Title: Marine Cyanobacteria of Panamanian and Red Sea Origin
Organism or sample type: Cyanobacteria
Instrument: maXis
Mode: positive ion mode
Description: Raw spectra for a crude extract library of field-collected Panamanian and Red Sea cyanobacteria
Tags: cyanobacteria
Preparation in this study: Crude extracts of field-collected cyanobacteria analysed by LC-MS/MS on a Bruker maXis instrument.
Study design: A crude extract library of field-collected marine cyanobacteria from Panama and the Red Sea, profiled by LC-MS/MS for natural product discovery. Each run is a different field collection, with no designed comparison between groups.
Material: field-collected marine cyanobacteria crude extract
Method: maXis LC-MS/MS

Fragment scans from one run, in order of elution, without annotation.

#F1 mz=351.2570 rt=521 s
(95.0484, 46) (107.0853, 72) (119.0861, 59) (171.1024, 79) (223.1328, 101) (273.1853, 106) (274.1881, 44) (291.1959, 999) (292.1993, 182) (293.2010, 42) (309.2098, 43) (311.2080, 52) (333.2438, 75) (349.2341, 47)

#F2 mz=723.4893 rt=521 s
(243.1412, 76) (325.1990, 76) (373.2345, 999) (374.2394, 196) (375.2450, 150) (377.2618, 101) (378.2639, 84) (417.2999, 55) (425.2153, 108) (592.3342, 75) (593.3193, 57) (605.3365, 67) (649.3182, 51) (720.5118, 53)

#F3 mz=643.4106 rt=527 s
(177.1668, 52) (202.1313, 53) (255.1245, 44) (341.1790, 999) (342.1809, 236) (343.1924, 45) (359.1914, 136) (360.1902, 54) (362.2458, 40) (430.1516, 55) (537.2541, 87) (638.9878, 63) (641.3279, 73) (641.3939, 83)

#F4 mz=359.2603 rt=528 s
(118.1409, 78) (125.9439, 84) (130.9937, 102) (150.0645, 80) (182.9954, 82) (189.0359, 79) (247.0908, 80) (257.0460, 86) (275.1591, 96) (302.2054, 78) (317.1784, 203) (339.1860, 84) (357.1557, 135) (359.2556, 999)

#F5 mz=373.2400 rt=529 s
(98.0607, 106) (121.1012, 87) (139.0740, 85) (201.0897, 119) (229.1259, 97) (243.1350, 85) (258.1583, 135) (259.1633, 96) (276.1728, 73) (286.1538, 111) (341.1811, 91) (343.2251, 163) (371.2578, 107) (373.2363, 999)

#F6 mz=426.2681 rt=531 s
(48.9392, 43) (98.0596, 197) (105.0717, 41) (126.0542, 334) (148.0381, 352) (149.0357, 47) (151.0748, 53) (238.1478, 35) (301.2135, 119) (302.2194, 50) (309.2740, 36) (357.7168, 35) (380.2498, 39) (426.2622, 999)

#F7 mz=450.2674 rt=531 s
(98.0577, 86) (133.0817, 87) (135.1176, 70) (148.0365, 239) (149.0373, 87) (157.1032, 68) (161.0907, 83) (317.1829, 259) (318.1754, 80) (325.2159, 277) (335.1894, 98) (341.1808, 167) (448.3075, 129) (450.2618, 999)

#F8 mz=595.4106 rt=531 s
(119.0874, 87) (188.1002, 90) (301.2008, 105) (316.2334, 72) (317.1791, 999) (318.1820, 280) (335.1907, 602) (336.1940, 181) (503.2397, 67) (537.2463, 72) (553.2838, 275) (575.5042, 79) (592.4360, 66) (593.3564, 117)

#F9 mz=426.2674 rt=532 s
(98.0599, 138) (99.0638, 27) (126.0549, 180) (127.0629, 29) (131.0842, 42) (148.0363, 232) (149.0391, 68) (206.1123, 39) (247.1473, 30) (301.2179, 107) (325.2650, 38) (406.2645, 34) (423.3814, 31) (426.2629, 999)

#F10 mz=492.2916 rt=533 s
(100.0780, 44) (128.0778, 49) (152.1102, 35) (390.4237, 45) (448.2942, 999) (449.2992, 353) (450.2958, 411) (451.2935, 75) (452.2656, 41) (453.2952, 54) (489.2431, 42) (490.2642, 33) (490.3110, 72) (492.2856, 420)

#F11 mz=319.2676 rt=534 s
(93.0711, 108) (105.0690, 149) (107.0856, 109) (121.0999, 200) (123.1165, 103) (135.1173, 162) (149.1314, 135) (163.1497, 142) (241.1972, 105) (277.2171, 999) (278.2192, 309) (279.2255, 134) (317.1783, 103) (319.2635, 467)

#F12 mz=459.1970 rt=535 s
(98.0592, 69) (139.0850, 103) (187.1456, 89) (242.9830, 90) (263.1605, 115) (264.1635, 84) (303.2334, 74) (341.1807, 156) (342.1839, 126) (359.2518, 124) (377.2669, 999) (378.2697, 329) (457.1912, 438) (457.3015, 85)

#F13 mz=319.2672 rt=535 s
(121.1006, 167) (135.1164, 193) (145.1007, 87) (149.1324, 132) (159.1148, 120) (163.1057, 81) (163.1481, 72) (173.1336, 70) (259.2079, 88) (275.2016, 79) (277.2169, 999) (278.2204, 161) (279.2296, 93) (317.1771, 251)

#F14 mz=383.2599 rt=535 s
(109.1012, 75) (126.0602, 58) (137.1315, 74) (155.0558, 75) (158.1118, 75) (159.1175, 59) (194.1187, 120) (211.1595, 54) (212.1329, 95) (227.1313, 82) (368.2572, 62) (381.1458, 57) (381.2354, 98) (383.2542, 999)

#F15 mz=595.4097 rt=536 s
(147.1214, 67) (205.1937, 58) (301.2000, 167) (316.2397, 126) (317.1772, 999) (318.1854, 294) (319.1794, 67) (319.2220, 57) (321.1694, 87) (335.1895, 529) (336.1912, 203) (337.1927, 74) (344.1855, 59) (575.5184, 57)

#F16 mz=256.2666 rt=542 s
(102.0922, 61) (105.0702, 42) (111.1319, 44) (119.0853, 70) (133.1013, 32) (161.1347, 74) (175.1481, 83) (185.1342, 48) (199.1482, 45) (201.1645, 34) (237.2228, 30) (256.2627, 999)

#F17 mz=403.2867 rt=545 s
(98.0568, 148) (126.0660, 55) (129.0162, 55) (145.1042, 67) (147.1165, 102) (151.1554, 69) (183.1057, 86) (207.1342, 54) (281.1924, 49) (401.2753, 55) (403.2831, 999)

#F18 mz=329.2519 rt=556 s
(107.0848, 230) (117.0691, 145) (119.0848, 161) (121.1011, 182) (131.0852, 290) (133.1016, 210) (145.0999, 295) (147.1146, 140) (161.1315, 184) (173.1324, 207) (201.1296, 184) (311.2385, 202) (327.2334, 147) (329.2473, 999)

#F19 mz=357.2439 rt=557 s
(97.0285, 74) (107.0894, 74) (132.9992, 84) (160.0635, 104) (205.0191, 59) (293.1833, 69) (299.2055, 62) (338.3400, 103) (339.3423, 112) (340.3592, 83) (342.3250, 75) (354.2703, 58) (355.2667, 131) (357.2393, 999)

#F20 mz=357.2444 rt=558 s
(154.9963, 90) (156.1895, 85) (159.1161, 111) (204.0916, 67) (257.2785, 86) (275.1721, 101) (311.1932, 131) (312.1894, 99) (323.2182, 90) (332.3057, 104) (338.3424, 385) (355.1526, 70) (355.2130, 159) (357.2397, 999)

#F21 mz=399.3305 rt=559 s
(98.0584, 201) (109.0661, 223) (135.1129, 223) (148.0360, 954) (149.1269, 228) (173.1350, 201) (189.1708, 201) (191.1058, 171) (256.2142, 228) (293.1779, 223) (311.1888, 454) (365.3161, 221) (397.2913, 359) (399.3249, 999)

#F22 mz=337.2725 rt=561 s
(150.0935, 123) (152.1073, 193) (171.1331, 116) (177.1264, 97) (190.1310, 110) (191.1787, 127) (195.0857, 204) (199.1030, 112) (219.1723, 131) (224.1279, 999) (225.1364, 234) (275.2054, 288) (313.2210, 110) (335.2534, 155)

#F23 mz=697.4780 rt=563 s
(267.1618, 97) (345.2358, 104) (351.2214, 105) (357.2328, 113) (366.7705, 94) (367.1943, 999) (368.1985, 463) (369.2113, 105) (373.2108, 241) (374.2101, 113) (385.1620, 141) (431.2782, 113) (459.2662, 98) (666.2816, 98)

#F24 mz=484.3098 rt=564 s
(75.0938, 27) (98.0601, 381) (99.0638, 37) (110.0609, 31) (126.0532, 83) (147.0291, 33) (148.0386, 49) (184.0973, 35) (190.0847, 84) (317.2060, 63) (356.2362, 28) (481.2914, 106) (482.2893, 81) (484.3029, 999)

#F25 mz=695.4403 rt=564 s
(148.1096, 80) (309.1562, 70) (330.2521, 72) (351.2196, 96) (352.2310, 85) (357.2388, 128) (358.2446, 71) (367.1946, 999) (368.1984, 232) (385.1937, 128) (413.2691, 103) (643.6308, 82) (693.5900, 77) (695.4464, 97)

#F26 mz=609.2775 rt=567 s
(135.1165, 120) (147.1141, 120) (221.1512, 134) (304.2566, 113) (305.2458, 284) (306.2493, 201) (485.2369, 133) (499.2118, 112) (521.2585, 107) (531.2513, 178) (559.2329, 161) (607.2481, 166) (607.3661, 129) (609.2708, 999)

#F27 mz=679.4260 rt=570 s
(221.1602, 452) (265.2726, 631) (323.1730, 443) (343.1509, 584) (343.1973, 575) (349.2036, 641) (374.7471, 556) (425.2435, 999) (538.3745, 763) (658.6441, 641) (676.4081, 660) (676.4577, 612) (677.3382, 660) (677.4214, 547)

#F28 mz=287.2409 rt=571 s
(105.0702, 999) (109.1032, 449) (115.0541, 360) (117.0703, 557) (129.0712, 608) (131.0862, 898) (133.1011, 399) (143.0845, 627) (145.1000, 348) (185.1359, 414) (199.1469, 314) (243.2100, 379) (244.2329, 724) (269.2290, 895)

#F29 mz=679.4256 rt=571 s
(162.1382, 47) (168.0963, 41) (197.0957, 37) (227.1807, 42) (239.1289, 35) (242.1572, 44) (283.1969, 43) (301.1740, 38) (309.1977, 40) (349.2066, 45) (352.2852, 56) (677.3838, 53) (677.4262, 45) (679.4174, 999)

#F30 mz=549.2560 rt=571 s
(98.0576, 79) (121.1011, 113) (233.1561, 70) (243.1548, 76) (424.2976, 74) (448.2281, 127) (476.2190, 473) (477.2254, 459) (510.3059, 71) (521.2571, 70) (522.2595, 79) (533.2733, 123) (547.5090, 82) (549.2492, 999)

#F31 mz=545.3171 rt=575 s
(126.0574, 246) (168.1023, 180) (191.1021, 194) (277.2171, 198) (360.2667, 180) (421.2048, 216) (448.2204, 238) (476.2167, 999) (477.2228, 805) (478.2331, 282) (493.2689, 211) (521.2538, 735) (542.2529, 224) (542.3594, 541)

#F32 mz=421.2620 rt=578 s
(99.0429, 15) (107.0469, 26) (119.0830, 12) (125.0618, 44) (135.0468, 41) (135.1177, 14) (153.0549, 117) (171.1393, 22) (172.9880, 11) (237.1238, 10) (309.1324, 10) (319.1996, 12) (361.2372, 22) (421.2562, 999)

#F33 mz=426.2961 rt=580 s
(115.0764, 514) (148.0411, 234) (186.1107, 360) (197.0833, 314) (256.2050, 360) (319.2029, 377) (327.2247, 308) (369.2094, 342) (387.2809, 314) (393.3093, 382) (423.2648, 593) (424.2600, 371) (424.4147, 257) (426.2957, 999)

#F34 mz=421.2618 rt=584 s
(97.0616, 116) (107.0503, 117) (125.0588, 340) (126.0602, 194) (135.0441, 379) (153.0541, 999) (154.0586, 129) (171.0652, 418) (227.1252, 139) (249.1119, 114) (309.1320, 172) (325.3093, 93) (361.2307, 249) (419.2745, 102)

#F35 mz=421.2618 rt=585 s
(107.0479, 17) (125.0578, 61) (135.0447, 66) (153.0548, 126) (154.0572, 35) (168.0989, 24) (171.0658, 116) (227.1284, 27) (243.1605, 24) (249.1067, 24) (309.1314, 35) (419.2840, 19) (419.3521, 19) (421.2561, 999)

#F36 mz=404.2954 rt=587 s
(105.0695, 929) (122.0957, 999) (126.0547, 554) (134.0999, 352) (159.1190, 520) (173.1279, 502) (201.1601, 370) (203.1406, 445) (242.1510, 364) (272.1648, 358) (369.3144, 664) (401.3359, 733) (402.2568, 433) (402.3397, 422)

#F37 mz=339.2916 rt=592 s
(112.9910, 62) (151.1099, 51) (152.1182, 47) (165.1288, 67) (179.1437, 205) (227.9837, 38) (250.2178, 36) (259.1995, 42) (277.2149, 224) (278.2248, 68) (295.2188, 43) (313.2227, 37) (336.7871, 37) (339.2882, 999)

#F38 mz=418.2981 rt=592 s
(116.9766, 59) (126.0568, 155) (144.1528, 57) (155.0844, 63) (184.1274, 59) (188.1240, 58) (227.2126, 59) (242.9787, 69) (273.2238, 71) (306.1816, 73) (332.2703, 67) (416.2789, 157) (416.3399, 62) (418.2935, 999)

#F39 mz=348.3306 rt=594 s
(137.1335, 214) (149.0958, 142) (184.1659, 145) (212.1973, 145) (224.2008, 168) (226.2243, 195) (238.2168, 121) (250.2154, 117) (252.2298, 168) (254.2436, 137) (261.2225, 123) (266.2483, 149) (292.2595, 153) (348.3275, 999)

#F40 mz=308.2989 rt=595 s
(109.1001, 897) (114.0915, 980) (123.1167, 490) (137.1094, 555) (137.1313, 999) (145.1037, 444) (169.1245, 407) (181.1253, 537) (187.1469, 906) (204.8920, 574) (245.2343, 351) (279.1738, 370) (289.2541, 500) (306.2458, 592)

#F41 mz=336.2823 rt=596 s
(121.1023, 463) (130.9972, 618) (139.0839, 587) (163.1498, 783) (179.1286, 690) (187.1348, 587) (196.1422, 474) (208.0837, 999) (277.2163, 783) (295.2258, 937) (304.1659, 669) (309.9320, 628) (317.3059, 927) (334.3003, 680)

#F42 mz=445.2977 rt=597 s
(98.0600, 72) (107.0866, 111) (109.1003, 111) (121.1056, 100) (126.0541, 114) (133.1000, 91) (134.1069, 98) (135.1291, 68) (145.0972, 102) (159.0811, 69) (192.1079, 69) (307.2208, 79) (349.2427, 75) (445.2917, 999)

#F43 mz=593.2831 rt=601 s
(107.0867, 138) (216.1372, 92) (235.1546, 84) (358.2051, 88) (460.2309, 177) (471.3288, 96) (515.2466, 89) (530.3414, 139) (533.2545, 483) (534.2607, 148) (590.3671, 167) (591.2649, 114) (591.3683, 164) (593.2760, 999)

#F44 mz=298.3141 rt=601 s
(102.0911, 78) (125.0950, 60) (165.0203, 63) (228.2291, 240) (257.2469, 120) (258.2515, 72) (275.2517, 88) (296.2917, 135) (298.3117, 999)

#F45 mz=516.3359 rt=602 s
(115.0222, 88) (133.0617, 97) (147.0441, 151) (174.1227, 98) (202.1234, 128) (213.0751, 118) (220.1306, 141) (248.1279, 101) (301.2180, 199) (303.1627, 105) (344.1830, 242) (479.3203, 83) (514.3649, 80) (516.3298, 999)

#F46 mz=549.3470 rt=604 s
(98.0588, 78) (190.1257, 64) (225.0754, 71) (265.0805, 60) (276.1591, 96) (325.0853, 60) (377.2056, 72) (388.3169, 66) (433.3005, 63) (489.3145, 113) (490.3112, 75) (546.3751, 89) (547.3777, 111) (549.3395, 999)

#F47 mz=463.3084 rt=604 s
(143.0777, 55) (149.1013, 53) (165.0916, 48) (175.1081, 68) (318.2180, 54) (355.2247, 75) (365.3016, 51) (419.2951, 49) (421.3389, 51) (427.3543, 88) (445.3781, 74) (460.3071, 68) (461.3141, 60) (463.3018, 999)

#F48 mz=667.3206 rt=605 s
(490.2238, 116) (501.2271, 101) (502.2293, 95) (547.2319, 186) (548.2423, 105) (558.2182, 126) (575.2233, 107) (589.2771, 250) (590.2840, 128) (607.4263, 96) (631.2856, 155) (649.3051, 464) (650.3034, 157) (667.3129, 999)

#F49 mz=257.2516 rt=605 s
(89.0649, 28) (103.0773, 77) (122.1056, 32) (135.1182, 33) (137.0571, 35) (145.1226, 33) (149.1376, 40) (163.1482, 40) (167.1388, 31) (173.1533, 61) (201.1867, 79) (219.2079, 39) (223.1325, 26) (257.2477, 999)

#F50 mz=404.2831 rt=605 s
(98.0598, 191) (126.0559, 99) (144.0649, 98) (148.0371, 999) (148.1128, 61) (155.0845, 56) (160.0674, 57) (165.1249, 55) (183.1405, 57) (250.1745, 76) (265.3120, 55) (276.8969, 60) (305.2119, 71) (308.1381, 55)

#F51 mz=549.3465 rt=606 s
(133.0977, 39) (168.1002, 48) (192.1790, 66) (207.0634, 48) (225.0769, 81) (265.0688, 48) (277.1649, 40) (277.2123, 45) (325.0873, 69) (377.1954, 97) (433.3064, 37) (489.3222, 68) (547.3763, 82) (549.3405, 999)

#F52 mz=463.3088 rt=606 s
(133.1028, 509) (222.1088, 420) (225.0647, 738) (385.2700, 828) (421.3062, 414) (423.2987, 515) (426.3362, 401) (443.2298, 566) (445.3258, 433) (460.2565, 401) (461.2784, 497) (461.3291, 624) (461.3586, 999) (461.4811, 547)

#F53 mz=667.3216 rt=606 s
(489.2316, 68) (501.2249, 63) (539.2708, 105) (547.2282, 123) (575.2316, 94) (579.2637, 123) (589.2784, 281) (590.2756, 91) (607.2520, 78) (625.2668, 77) (631.2860, 119) (649.3000, 379) (650.2990, 107) (667.3121, 999)

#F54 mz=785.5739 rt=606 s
(98.0601, 37) (148.0371, 195) (250.1783, 35) (404.2774, 999) (405.2802, 174)

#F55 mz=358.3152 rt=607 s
(91.0542, 15) (103.0509, 30) (105.0704, 219) (122.0963, 66) (123.0995, 19) (148.0755, 37) (168.1440, 17) (190.1198, 29) (216.0976, 15) (303.3057, 21) (321.3126, 29) (326.1870, 18) (356.2979, 21) (358.3104, 999)

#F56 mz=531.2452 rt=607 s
(133.0629, 91) (139.0823, 88) (208.0701, 87) (225.0736, 96) (226.0792, 133) (475.2132, 89) (476.2112, 83) (487.2522, 110) (500.2165, 139) (515.2514, 114) (516.2439, 84) (529.2233, 181) (529.3558, 148) (531.2383, 999)

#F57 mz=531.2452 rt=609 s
(179.0720, 110) (225.0761, 253) (226.0805, 134) (477.2386, 106) (486.2091, 141) (489.2327, 117) (500.2232, 301) (501.2320, 205) (505.2599, 122) (506.2265, 103) (515.2444, 999) (516.2483, 536) (529.2165, 180) (531.2419, 480)

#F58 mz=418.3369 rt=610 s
(95.0879, 111) (116.0700, 999) (145.1000, 106) (158.1196, 181) (197.1279, 125) (199.1511, 115) (225.1248, 109) (330.2836, 377) (331.2843, 235) (358.2718, 221) (376.2864, 490) (377.2845, 249) (415.3588, 136) (418.3315, 893)

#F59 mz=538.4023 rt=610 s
(149.1306, 267) (282.1335, 156) (355.0680, 232) (366.2000, 135) (371.0992, 166) (372.1036, 210) (421.2969, 139) (458.2467, 137) (517.2484, 218) (535.2593, 524) (535.3328, 232) (536.2733, 263) (536.3337, 657) (538.3974, 999)

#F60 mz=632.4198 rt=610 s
(121.0641, 137) (205.0876, 208) (244.1341, 149) (251.0907, 179) (291.0729, 175) (299.2938, 144) (313.2055, 147) (331.2112, 143) (403.2060, 195) (463.2304, 214) (552.4522, 204) (575.3553, 179) (630.4007, 235) (632.4112, 999)
